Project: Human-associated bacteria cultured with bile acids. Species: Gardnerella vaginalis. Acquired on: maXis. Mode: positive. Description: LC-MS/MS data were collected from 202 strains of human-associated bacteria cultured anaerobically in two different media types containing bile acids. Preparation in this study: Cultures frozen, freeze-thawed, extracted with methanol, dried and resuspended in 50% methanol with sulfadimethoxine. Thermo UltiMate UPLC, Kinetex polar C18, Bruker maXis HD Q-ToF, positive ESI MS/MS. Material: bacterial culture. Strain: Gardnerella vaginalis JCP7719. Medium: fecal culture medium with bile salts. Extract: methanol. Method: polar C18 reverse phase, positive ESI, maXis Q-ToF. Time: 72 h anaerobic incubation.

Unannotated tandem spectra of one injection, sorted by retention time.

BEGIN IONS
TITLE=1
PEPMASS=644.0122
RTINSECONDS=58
97.0290 15
110.0589 9
129.1006 16
152.0573 11
158.1018 10
189.0836 11
200.0914 9
210.1095 13
232.1164 13
244.1320 12
284.1549 10
352.1590 10
383.2049 11
465.2138 12
480.2482 12
535.2757 9
541.2324 11
581.1993 9
641.2786 9
641.3347 100
641.4109 9
642.3407 68
END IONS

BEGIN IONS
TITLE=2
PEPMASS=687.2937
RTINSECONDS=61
127.0849 36
155.0835 18
189.0829 23
204.0943 18
209.0971 17
224.1085 15
246.1331 24
300.1156 17
387.1973 15
396.1920 22
414.2056 20
433.2414 15
444.1689 17
457.2860 15
462.1846 21
463.1807 29
500.1836 15
524.1781 17
558.2246 19
559.2384 100
560.2408 22
612.2563 25
END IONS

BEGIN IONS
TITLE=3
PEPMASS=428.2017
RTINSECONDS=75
86.0956 37
112.0878 33
116.0737 39
127.0523 32
141.0673 79
143.0791 55
159.0748 97
169.0665 45
171.0782 43
175.1145 41
181.0622 35
187.1081 58
199.0674 41
202.0823 32
249.1356 36
255.1453 44
266.0741 32
269.1374 36
272.1728 35
278.1592 32
329.1949 100
330.1949 56
END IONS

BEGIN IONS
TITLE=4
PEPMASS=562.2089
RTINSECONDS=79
97.0269 16
115.0381 16
127.0488 18
178.0883 30
184.0447 16
189.0849 34
204.0999 16
220.0484 14
234.1152 25
246.1049 22
259.0842 16
262.1019 23
264.0649 14
280.1172 100
298.1230 15
300.1128 15
339.0648 14
359.1577 15
412.6936 15
419.3828 16
445.1559 14
481.5145 15
END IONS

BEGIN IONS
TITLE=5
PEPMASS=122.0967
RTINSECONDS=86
77.0379 44
79.0544 51
80.0274 2
91.0566 4
95.0488 13
102.0367 2
103.0543 52
104.0609 8
105.0452 3
105.0694 100
106.0728 6
107.0736 3
120.0551 3
END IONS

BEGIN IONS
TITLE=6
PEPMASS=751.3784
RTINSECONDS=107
226.1271 13
229.0536 10
243.1188 12
244.1616 13
260.1624 10
301.1909 15
380.1573 12
388.1041 10
452.1988 14
464.9388 13
469.2757 15
490.2174 10
494.8034 10
514.0569 10
520.0146 10
527.2948 10
616.4402 12
622.0367 12
666.0331 10
674.9855 10
707.2783 13
751.3710 100
END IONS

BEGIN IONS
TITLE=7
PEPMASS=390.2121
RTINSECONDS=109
101.0611 12
127.0862 100
132.1057 14
136.0809 14
141.1008 19
155.0848 49
198.0115 13
203.0982 12
218.1601 11
238.1142 19
242.0190 12
254.1877 15
270.1939 13
295.0743 11
298.9935 12
309.1787 14
312.1584 13
329.1958 14
340.1895 11
340.2421 18
365.1913 13
383.2104 21
END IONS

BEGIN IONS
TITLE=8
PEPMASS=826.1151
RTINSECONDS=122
97.0276 2
188.0717 41
189.0766 7
205.0993 8
206.0974 3
477.9940 3
540.0060 3
622.0280 100
623.0342 14
624.0499 2
END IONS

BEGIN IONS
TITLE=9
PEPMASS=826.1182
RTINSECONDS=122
188.0708 28
189.0733 6
205.0982 17
206.0989 2
622.0287 100
623.0320 9
624.0258 4
END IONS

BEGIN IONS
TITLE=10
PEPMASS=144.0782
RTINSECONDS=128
77.0363 9
80.9452 8
80.9914 8
84.9585 5
89.0355 8
91.0542 78
103.0529 8
104.0481 10
104.0635 13
107.9604 9
115.0556 99
116.0556 9
117.0589 100
118.0638 96
119.0677 8
128.0460 9
140.0471 9
141.0565 5
142.0638 48
144.0792 51
END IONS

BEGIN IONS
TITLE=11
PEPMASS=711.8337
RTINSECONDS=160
86.0980 14
129.1008 15
183.1497 40
188.0708 100
189.0792 28
205.0966 69
211.1035 17
211.1457 48
216.1033 19
217.0841 21
318.1897 27
323.1878 14
325.1420 15
331.1202 18
338.1904 31
396.1830 14
415.2296 46
416.2359 18
422.2078 22
520.2068 16
598.3030 17
624.3236 16
END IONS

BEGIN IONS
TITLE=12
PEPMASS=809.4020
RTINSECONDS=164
110.0716 23
129.1020 23
154.0729 17
183.1488 100
184.0960 19
211.1488 24
318.1804 20
368.1522 20
415.2415 59
416.2378 23
426.1830 28
430.8949 18
637.3156 17
642.2799 19
706.8350 17
708.3446 19
735.8209 22
763.9546 17
775.3103 21
806.9500 19
807.4059 23
809.3986 84
END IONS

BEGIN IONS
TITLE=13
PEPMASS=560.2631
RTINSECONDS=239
142.0816 1
187.0703 1
239.1148 1
288.9200 1
298.8521 1
322.0105 1
322.0638 1
337.2324 1
337.2577 1
368.1207 1
409.0833 1
426.1629 1
440.1805 1
516.7271 1
524.2249 1
525.2410 2
534.1989 2
537.1698 1
554.2420 4
557.2441 1
558.2352 3
560.2635 100
END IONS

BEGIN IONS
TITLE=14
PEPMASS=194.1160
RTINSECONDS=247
91.0530 6
107.0488 55
108.0497 5
109.0554 8
117.9333 5
120.9807 6
121.0764 5
135.0443 100
165.1017 5
170.0601 3
192.1365 3
194.1159 14
END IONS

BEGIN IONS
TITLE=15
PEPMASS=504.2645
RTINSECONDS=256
208.9306 3
211.1872 4
234.0952 4
242.8828 3
264.0983 3
281.2271 3
303.8717 3
305.9882 3
313.7768 4
322.8453 3
353.8744 3
366.1882 3
380.9055 4
411.2088 4
418.1097 3
429.2409 3
468.2548 4
486.2493 16
487.2729 6
488.2321 5
488.3003 3
504.2661 100
END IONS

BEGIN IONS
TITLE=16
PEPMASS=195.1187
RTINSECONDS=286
77.0395 4
84.0313 7
84.9615 8
86.9561 7
100.9493 4
107.0492 36
117.9502 7
123.0917 6
134.9055 5
135.0439 100
136.9312 10
149.1137 6
150.9082 5
156.9631 6
165.9803 5
180.8669 5
193.0189 5
END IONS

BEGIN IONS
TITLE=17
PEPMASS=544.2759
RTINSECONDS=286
128.9574 63
151.0866 71
224.9559 71
268.9958 47
274.9050 79
288.9671 53
300.9861 44
305.0092 30
323.8774 59
387.0138 39
390.8137 40
428.8471 100
429.2679 46
442.8746 69
443.1624 31
492.9045 31
506.3072 37
523.0022 29
541.2550 56
542.2515 84
END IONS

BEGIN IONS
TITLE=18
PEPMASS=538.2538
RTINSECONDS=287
149.9088 7
179.9155 10
182.9063 5
184.0755 11
185.0796 7
196.8997 5
250.1786 6
252.8462 6
254.8701 6
267.9118 8
295.1521 6
296.8958 5
313.1196 7
403.2436 9
430.7434 5
502.2291 17
503.2336 11
520.2368 37
521.2503 5
521.7037 12
536.6751 5
538.2483 100
END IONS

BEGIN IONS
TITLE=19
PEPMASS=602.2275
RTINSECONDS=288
128.9593 11
194.9388 16
201.1249 10
217.9363 11
232.0502 11
270.1071 11
308.8798 13
339.2627 11
384.9014 13
422.9988 20
456.7469 12
470.8314 12
504.1982 13
505.0511 10
539.2505 44
544.2703 100
545.2703 51
546.2711 16
558.2534 10
575.4515 10
578.2489 12
579.2426 16
END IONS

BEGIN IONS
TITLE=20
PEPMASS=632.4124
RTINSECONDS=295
259.1671 2
319.2439 3
337.2551 4
355.2635 100
356.2655 20
357.2716 4
373.2753 28
374.2785 4
410.2577 4
419.2613 4
428.2720 4
431.2775 28
432.2841 4
447.2446 14
448.2491 5
449.2781 2
465.2516 25
466.2581 7
483.2624 6
END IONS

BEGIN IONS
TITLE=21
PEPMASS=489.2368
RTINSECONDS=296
80.9467 48
82.9460 32
179.0342 18
277.2268 11
335.1259 12
355.2654 12
400.9673 11
411.2180 17
429.2315 31
431.2769 100
432.2809 29
433.2412 27
433.3001 12
434.2657 11
447.2359 71
448.2623 17
449.2489 13
451.2337 11
453.2594 46
465.2461 73
471.2691 22
483.2667 15
END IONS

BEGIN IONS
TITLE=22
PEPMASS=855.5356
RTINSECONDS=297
158.0811 9
333.2327 8
355.2666 12
414.3000 21
425.2036 7
429.2332 15
431.2943 12
432.2836 10
447.2520 41
448.2320 8
453.2644 10
465.2519 52
466.2512 11
468.2513 16
483.2622 40
587.1700 9
609.8686 7
629.0630 9
651.8970 8
809.2380 8
838.5984 8
855.5327 100
END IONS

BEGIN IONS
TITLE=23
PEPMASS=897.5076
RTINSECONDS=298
86.0965 10
106.9518 6
292.1451 6
340.1581 7
355.2812 7
414.3113 7
430.2537 7
431.2816 24
453.2578 35
465.2582 17
489.1734 9
489.2364 100
490.2437 39
491.2357 58
492.2318 7
494.2381 7
494.2790 10
626.1040 6
683.3799 7
729.2784 6
822.4623 7
867.0213 6
END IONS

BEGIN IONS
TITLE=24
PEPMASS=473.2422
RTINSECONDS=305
82.9466 35
135.0051 38
142.9513 38
188.9160 38
214.9083 31
217.0073 28
273.1005 57
336.8510 26
336.8766 33
348.6669 39
360.8455 27
385.1929 30
397.2641 50
399.2559 39
403.2359 32
431.2654 75
433.2914 36
449.2495 100
454.3047 32
455.0041 26
455.2869 44
470.2833 32
END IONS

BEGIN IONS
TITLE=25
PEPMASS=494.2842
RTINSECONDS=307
206.9160 7
214.9998 9
227.1248 11
238.0753 6
239.1365 6
240.9162 8
294.8957 7
302.9338 7
310.8477 9
320.8416 9
334.8271 4
369.8783 10
376.0193 9
383.9862 12
387.2421 9
404.9902 7
426.3142 7
430.8385 10
447.2309 6
467.2988 7
469.3201 9
494.2843 100
END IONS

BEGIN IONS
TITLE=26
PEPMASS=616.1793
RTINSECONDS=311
124.0532 17
203.9856 21
229.9458 16
272.9159 18
331.9464 36
333.9535 16
351.9767 22
406.0432 22
408.8726 20
431.9971 21
443.8660 20
475.9970 29
476.8818 22
477.9908 55
525.8189 17
540.0031 100
555.1748 29
557.1575 60
558.0171 55
580.2250 25
602.0266 18
616.1804 39
END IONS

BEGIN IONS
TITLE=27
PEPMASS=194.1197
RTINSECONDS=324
84.0653 7
95.0846 6
100.9323 7
107.0492 88
108.0559 10
110.0803 9
134.0631 5
135.0436 100
136.0480 8
154.9409 6
161.0139 9
167.0537 6
194.1232 16
END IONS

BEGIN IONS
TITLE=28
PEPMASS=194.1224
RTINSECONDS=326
85.9473 4
86.0600 6
103.0509 7
105.0686 3
107.0472 69
118.9072 5
118.9307 9
129.0675 5
135.0437 100
136.0479 12
147.0833 5
150.0156 10
194.1241 7
END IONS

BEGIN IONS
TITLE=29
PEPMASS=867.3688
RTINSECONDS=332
437.1915 6
452.1891 2
453.1660 100
454.1728 30
455.1715 16
497.0551 2
766.1201 2
END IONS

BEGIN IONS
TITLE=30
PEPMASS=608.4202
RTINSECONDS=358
135.1199 2
153.0889 3
189.1628 3
195.1388 4
215.1771 2
235.1736 2
263.1986 2
275.2010 4
339.2723 5
340.2699 2
357.2800 100
358.2822 33
359.2850 3
394.7673 2
412.2772 5
421.2792 3
431.2486 11
432.2464 3
449.2546 26
450.2616 8
467.2694 13
608.4283 2
END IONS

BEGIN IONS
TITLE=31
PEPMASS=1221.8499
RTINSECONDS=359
437.2659 41
438.2664 13
823.5309 4
824.5428 13
825.5481 12
826.5500 6
827.5419 7
829.4781 3
829.5536 100
830.5605 41
831.5641 18
832.5598 2
END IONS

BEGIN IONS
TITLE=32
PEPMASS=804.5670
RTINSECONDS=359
357.2804 3
413.2656 3
415.2826 100
416.2851 18
417.2884 2
433.2924 17
434.2968 3
608.4153 2
END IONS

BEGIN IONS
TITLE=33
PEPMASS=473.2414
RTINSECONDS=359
80.9484 100
82.9434 12
163.0441 15
254.1039 12
307.1128 11
337.2724 38
385.6770 13
395.2241 23
396.2466 14
404.2285 11
413.2397 50
415.2840 74
416.2870 30
431.2509 34
432.2422 12
433.2835 17
437.2633 32
438.2647 12
449.2606 22
449.3221 14
459.2434 9
473.2372 22
END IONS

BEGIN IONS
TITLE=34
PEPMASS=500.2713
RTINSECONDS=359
81.0673 7
95.0828 8
108.0897 8
112.0378 7
120.9669 9
138.9775 13
158.9699 9
176.9902 10
184.0702 7
195.0065 23
337.2668 7
395.2264 9
411.2906 8
415.2802 9
433.2854 7
437.2613 27
439.2152 20
439.2717 8
444.1952 9
456.2148 10
457.2350 100
458.2354 24
END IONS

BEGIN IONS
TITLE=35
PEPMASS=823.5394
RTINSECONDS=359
107.0853 8
245.0861 8
356.2597 8
358.2964 9
411.2049 12
413.2541 9
415.2878 11
431.2595 31
432.2483 23
437.1931 13
437.2634 60
449.2549 47
450.2593 59
466.2688 8
467.2732 38
548.2425 9
609.2610 8
618.3743 10
627.3934 15
628.3948 9
771.5135 8
823.5351 100
END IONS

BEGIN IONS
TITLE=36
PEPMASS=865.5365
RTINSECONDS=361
80.9476 66
91.0498 8
382.2592 9
415.2816 11
431.7495 8
437.2656 17
438.2700 15
449.2472 9
473.2406 100
474.2468 70
475.2359 69
475.7962 17
476.2419 18
476.7947 10
477.7898 9
479.2593 8
554.0706 9
590.3215 8
663.8558 8
787.5248 8
810.7030 8
823.5041 10
END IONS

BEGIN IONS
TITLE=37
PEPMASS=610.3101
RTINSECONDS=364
104.1097 39
146.9836 23
164.9930 12
184.1365 13
202.9610 13
221.0194 10
288.0362 14
291.9842 10
302.0558 10
328.8590 10
337.2744 16
357.2795 10
406.9290 10
417.9850 10
437.2702 12
483.2490 100
484.2546 20
485.2547 10
542.3121 23
543.3109 16
585.2202 10
592.1964 11
END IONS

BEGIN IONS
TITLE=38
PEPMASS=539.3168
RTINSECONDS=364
83.0895 3
86.0975 7
104.1072 41
105.1096 2
128.9539 3
146.9817 14
164.9948 5
168.1080 2
184.0728 4
247.0171 2
337.2689 11
338.2137 4
338.2937 2
352.7589 3
415.2835 2
431.2585 2
459.5026 2
479.2074 2
483.2500 100
484.2572 14
494.7740 3
END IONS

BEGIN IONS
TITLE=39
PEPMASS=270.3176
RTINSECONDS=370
84.9618 8
85.0994 8
102.1299 6
103.1303 6
112.0471 7
161.9822 9
162.9062 5
166.9286 6
170.0975 6
174.0944 8
186.2230 28
187.2238 9
212.9169 5
254.2996 8
256.9860 5
264.9164 5
270.3146 100
END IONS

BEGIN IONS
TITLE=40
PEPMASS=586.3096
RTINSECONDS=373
86.0951 12
104.1080 48
146.9824 10
176.9981 10
275.9648 12
283.1661 7
285.8826 7
287.9585 9
313.2704 10
413.9725 7
459.2471 100
460.2516 38
461.2633 8
491.1806 7
501.1785 7
518.3237 51
519.2673 8
519.3270 19
526.7281 8
558.0049 10
558.0598 8
583.2805 7
END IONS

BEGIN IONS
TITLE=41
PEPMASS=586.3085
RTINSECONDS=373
104.1064 27
105.8952 5
107.0868 8
155.9974 5
168.9359 5
216.9191 6
220.9794 6
225.1037 5
228.1029 5
252.8821 5
266.9356 9
270.9181 5
313.2755 13
415.2039 6
450.9285 6
454.1179 5
459.2489 100
460.2545 44
464.1636 5
518.3256 47
519.2673 5
519.3201 14
END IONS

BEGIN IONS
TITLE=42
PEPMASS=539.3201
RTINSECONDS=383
128.9542 14
149.0484 6
151.0144 5
162.9451 5
188.9271 4
192.9211 4
197.0966 8
200.9518 12
203.0239 4
205.1371 6
226.9510 5
247.0621 4
274.9050 7
288.8506 6
296.2930 5
299.9949 5
340.3232 4
407.2437 5
430.2949 6
433.0176 5
480.1689 5
539.3170 100
END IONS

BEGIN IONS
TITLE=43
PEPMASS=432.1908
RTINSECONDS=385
90.9766 100
158.9639 56
184.8910 9
185.1079 14
242.8504 10
251.1168 9
253.0540 13
253.1236 12
291.1914 14
312.1437 12
316.1582 11
323.2050 11
327.1494 13
344.1623 13
355.3229 13
358.1505 28
363.1483 12
374.1520 9
389.1722 19
404.1902 18
414.1871 12
414.3053 12
END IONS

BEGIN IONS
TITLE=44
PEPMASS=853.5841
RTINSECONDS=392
226.9483 10
242.9453 8
246.9758 8
248.9690 9
266.9657 11
310.9301 21
378.9169 24
380.8717 7
472.9013 8
514.3558 8
524.8252 7
582.8674 8
636.2121 8
641.8309 7
648.7858 7
670.6195 14
671.6186 9
680.1032 10
794.6017 13
795.6226 10
796.6130 11
853.5897 100
END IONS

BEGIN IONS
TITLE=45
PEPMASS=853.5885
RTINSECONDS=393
90.0536 7
135.1146 8
174.9518 11
200.9473 7
284.9148 10
308.8866 6
310.9326 23
371.8312 7
379.9088 9
446.8944 18
453.1963 7
511.1529 7
514.8910 12
581.1332 7
590.8251 8
650.8551 9
671.5926 9
695.6508 8
786.9766 7
794.6089 9
795.6089 8
853.5853 100
END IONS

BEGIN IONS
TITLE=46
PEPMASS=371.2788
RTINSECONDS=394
91.0609 9
128.9542 14
149.0424 18
155.1451 10
175.0340 11
182.8905 9
184.8882 22
186.9144 7
195.1484 8
241.1709 7
284.9926 9
285.0097 10
303.0203 8
317.2863 9
325.1581 13
337.2669 12
355.0785 8
355.2622 8
371.2785 100
END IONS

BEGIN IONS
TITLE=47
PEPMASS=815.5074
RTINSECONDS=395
80.9476 14
97.0292 5
104.1025 6
124.9985 18
158.9667 11
184.0748 100
184.8893 5
200.9550 18
226.9510 31
299.1591 5
318.2926 5
336.9270 7
342.8728 5
464.7495 7
493.2321 5
538.2080 5
680.9753 5
683.3749 6
752.5718 6
773.3782 6
778.3886 6
812.5413 8
END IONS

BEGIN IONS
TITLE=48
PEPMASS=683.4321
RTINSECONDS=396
128.9556 6
184.8848 7
216.9241 5
218.9191 7
229.1279 5
232.8939 5
282.1631 5
321.2401 7
341.0557 5
341.2083 7
345.0124 6
346.1967 5
355.2614 5
358.8262 6
382.3351 6
413.2630 7
430.8397 6
446.1234 7
474.9332 7
551.3387 7
679.4778 6
683.4323 100
END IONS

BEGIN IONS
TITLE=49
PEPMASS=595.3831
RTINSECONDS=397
90.9773 17
128.9555 9
142.0583 5
148.0503 5
158.9610 7
184.8953 6
200.9516 7
216.9273 5
222.1209 6
222.9191 5
229.2116 5
239.0921 5
252.8720 14
252.9613 5
306.9495 5
311.2973 8
352.9288 5
409.1102 7
457.1223 5
468.5193 6
527.3173 5
595.3821 100
END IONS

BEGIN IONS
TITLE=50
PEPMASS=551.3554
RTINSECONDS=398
92.0548 7
155.0678 5
184.0749 11
184.8909 8
252.2666 6
268.3056 7
279.1983 6
283.2843 15
296.2928 8
314.2617 5
345.2430 12
346.1638 8
346.2524 9
363.1869 6
413.1693 8
437.2715 12
481.1641 8
491.3401 7
548.3923 5
549.2629 9
549.3113 8
551.3557 100
END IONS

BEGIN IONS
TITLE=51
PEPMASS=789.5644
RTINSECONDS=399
90.9758 16
140.0752 9
174.9534 27
184.0744 46
186.0786 9
200.9528 19
204.0704 9
226.9540 25
242.9429 14
264.9290 14
310.9243 17
311.9317 9
343.2252 11
377.2423 10
378.9173 23
428.7851 9
446.8997 15
514.8946 16
541.3529 9
612.9348 9
617.5276 9
789.5661 100
END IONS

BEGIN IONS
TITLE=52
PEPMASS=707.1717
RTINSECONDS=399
75.0440 11
83.0593 17
89.0640 12
90.9776 25
142.9496 10
158.9643 13
184.0727 56
200.9520 28
226.9456 10
230.9229 12
254.0002 12
272.9506 9
292.9619 11
320.9717 12
336.9667 9
343.1304 10
391.2163 11
452.9653 12
514.8845 11
700.4348 10
705.4202 12
707.1691 100
END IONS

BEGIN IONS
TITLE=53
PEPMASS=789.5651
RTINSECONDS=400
174.9508 8
184.0720 77
185.0745 14
200.9542 13
203.0716 10
226.8727 9
226.9555 26
230.1329 9
242.9351 12
256.9685 20
310.9297 24
320.8720 16
343.2186 12
364.9070 14
378.9204 18
379.9155 10
397.2713 23
416.8652 9
450.1785 9
493.1739 10
514.8894 15
789.5615 100
END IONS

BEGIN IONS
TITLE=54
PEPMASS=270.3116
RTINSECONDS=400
81.0778 10
86.0608 8
101.0786 5
144.9528 4
158.1043 6
172.0762 5
184.2109 5
186.2215 24
231.1411 7
254.2488 8
270.3155 100
END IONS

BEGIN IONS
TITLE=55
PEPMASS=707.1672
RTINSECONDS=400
80.9454 10
128.9518 10
158.9654 23
173.0705 10
184.0751 61
200.9466 18
223.1401 10
226.9503 15
229.9841 12
232.9124 23
238.9077 13
268.9447 17
268.9907 15
295.8616 10
347.8128 11
375.3029 10
507.8425 10
520.3641 10
577.8412 10
602.8043 12
705.6539 12
707.1722 100
END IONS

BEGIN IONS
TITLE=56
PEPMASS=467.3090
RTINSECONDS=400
123.0400 9
128.9546 8
134.9140 6
136.0609 9
177.1165 7
194.9411 9
195.0653 5
244.8382 6
273.1440 9
280.8677 8
285.2385 5
285.8140 4
288.0190 7
295.2264 6
297.0340 4
305.0328 7
306.0381 6
343.2217 8
350.8358 5
464.9679 6
465.2609 6
467.3094 100
END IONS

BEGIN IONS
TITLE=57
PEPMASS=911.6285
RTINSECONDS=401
90.9735 9
158.9620 8
226.9514 29
244.9764 7
250.1800 13
268.9622 8
320.8604 8
336.9284 9
341.1762 10
377.2448 8
401.8453 8
436.8719 7
504.8565 11
573.1123 8
602.8224 10
640.6605 8
661.0844 10
699.8209 9
774.4606 8
840.6844 9
862.7366 11
911.6303 100
END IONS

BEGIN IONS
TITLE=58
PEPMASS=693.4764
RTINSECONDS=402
80.9464 9
158.9636 23
168.1516 10
185.0749 9
216.9236 35
226.9516 27
352.7970 17
352.9061 18
354.8993 11
360.3258 11
384.9850 10
559.7695 9
619.9392 8
624.8647 10
629.4450 8
638.4425 10
654.9547 8
673.5111 14
674.5051 16
679.4380 8
690.9766 10
693.4802 100
END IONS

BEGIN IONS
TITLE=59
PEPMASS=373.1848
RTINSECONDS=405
90.9800 9
119.0825 8
139.0203 33
141.0204 8
149.0954 8
150.0994 20
154.0382 9
161.0970 22
162.1028 8
167.0183 9
177.0925 16
178.0817 8
179.1065 8
181.0729 24
195.0851 100
196.0864 17
222.9048 8
229.2027 8
244.0577 8
266.9929 8
303.9211 8
373.1845 13
END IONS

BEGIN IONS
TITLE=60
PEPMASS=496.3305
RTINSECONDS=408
83.0578 13
90.9746 53
104.0751 8
117.9612 8
123.0394 7
158.9639 52
176.9742 7
181.1635 7
213.2379 7
222.1147 7
226.9509 100
304.8134 8
307.2267 9
311.0692 8
321.2442 8
338.1572 6
435.3309 8
437.2820 7
453.2466 9
493.2288 15
493.4009 7
496.3307 80
END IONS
